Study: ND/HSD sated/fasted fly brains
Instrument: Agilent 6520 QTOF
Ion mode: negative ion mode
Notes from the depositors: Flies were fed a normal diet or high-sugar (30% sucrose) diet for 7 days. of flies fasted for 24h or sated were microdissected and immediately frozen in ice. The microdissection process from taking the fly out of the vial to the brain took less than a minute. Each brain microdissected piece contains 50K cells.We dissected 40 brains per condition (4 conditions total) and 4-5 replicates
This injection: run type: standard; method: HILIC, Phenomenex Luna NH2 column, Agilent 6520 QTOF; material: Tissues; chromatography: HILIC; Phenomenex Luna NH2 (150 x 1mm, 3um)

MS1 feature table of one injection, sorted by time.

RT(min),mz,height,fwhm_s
17.35,272.884,8.0e2,23
17.35,141.020,5.1e2,7
17.35,257.923,5.0e2,12
17.37,155.061,4.8e2,27
17.39,371.868,1.2e3,47
17.39,365.888,9.4e2,24
17.39,268.903,7.2e2,23
17.39,165.031,7.0e2,24
17.39,368.881,5.7e2,9
17.40,143.108,9.1e2,35
17.40,1034.995,8.4e2,11
17.40,152.932,6.2e2,6
17.40,348.877,5.2e2,12
17.42,339.033,6.4e2,26
17.42,186.975,6.3e2,11
17.42,275.881,5.1e2,64
17.44,208.070,7.4e2,45
17.44,327.013,6.6e2,12
17.45,94.982,5.1e2,11
17.47,368.885,4.9e2,8
17.49,137.935,4.8e2,10
17.50,431.834,5.3e2,58
17.52,253.023,5.9e2,23
17.55,270.885,9.3e2,13
17.57,371.871,1.1e3,12
17.57,173.078,5.1e2,7
17.59,691.974,1.2e3,28
17.59,157.125,1.0e3,10
17.59,398.859,5.4e2,16
17.62,165.024,5.3e2,6
17.64,283.263,7.2e2,25
17.64,432.833,5.9e2,46
17.65,285.101,6.0e2,16
17.65,272.888,5.4e2,7
17.65,348.876,5.1e2,7
17.67,138.937,8.1e2,50
17.70,1034.989,9.3e2,46
17.70,968.003,5.5e2,45
17.72,534.814,6.0e2,11
17.72,1031.981,5.6e2,53
17.75,1030.007,8.1e2,15
17.75,807.992,5.4e2,12
17.75,270.935,5.1e2,6
17.77,325.019,1.2e3,23
17.77,233.060,5.7e2,26
17.77,402.996,5.2e2,24
17.80,215.914,4.8e2,12
17.82,984.002,7.9e2,52
17.82,491.805,6.4e2,8
17.82,116.960,6.0e2,28
17.82,456.832,5.8e2,27
17.84,186.974,5.4e2,45
17.84,285.046,5.0e2,5
17.85,209.936,9.2e2,10
17.85,367.884,6.7e2,12
17.85,193.053,5.7e2,8
17.85,114.928,5.2e2,18
17.87,550.767,8.1e2,44
17.89,444.864,1.1e3,23
17.89,171.139,7.3e2,30
17.90,150.938,8.2e2,34
17.90,174.060,5.3e2,6
17.90,285.050,5.0e2,9
17.92,475.843,6.0e2,35
17.92,173.076,5.6e2,15
17.94,121.031,6.3e2,23
17.94,327.017,5.7e2,36
17.95,270.887,7.8e2,17
17.95,176.047,7.1e2,18
17.95,285.096,4.8e2,12
18.04,456.826,6.4e2,4
18.04,339.034,5.5e2,13
18.05,247.040,1.3e3,9
18.07,152.930,5.3e2,39
18.09,346.879,9.4e2,57
18.09,268.899,8.1e2,12
18.09,475.837,7.4e2,14
18.10,270.891,5.9e2,7
18.10,114.928,5.6e2,11
18.12,196.902,8.8e2,8
18.12,270.936,6.1e2,20
18.12,173.076,5.1e2,5
18.14,1041.036,1.0e3,7
18.15,335.903,1.0e3,25
18.15,492.799,6.2e2,28
18.17,193.054,6.0e2,5
18.19,325.017,8.4e2,14
18.19,807.996,5.1e2,15
18.22,413.823,7.1e2,16
18.22,807.987,4.9e2,15
18.27,174.061,5.5e2,28
18.29,209.937,8.2e2,14
18.30,259.921,6.6e2,52
18.32,121.030,7.7e2,25
18.32,186.970,6.1e2,9
18.32,253.019,5.5e2,10
18.32,1015.980,5.3e2,7
18.32,212.927,4.7e2,8
18.34,247.043,1.1e3,15
18.34,444.860,1.0e3,16
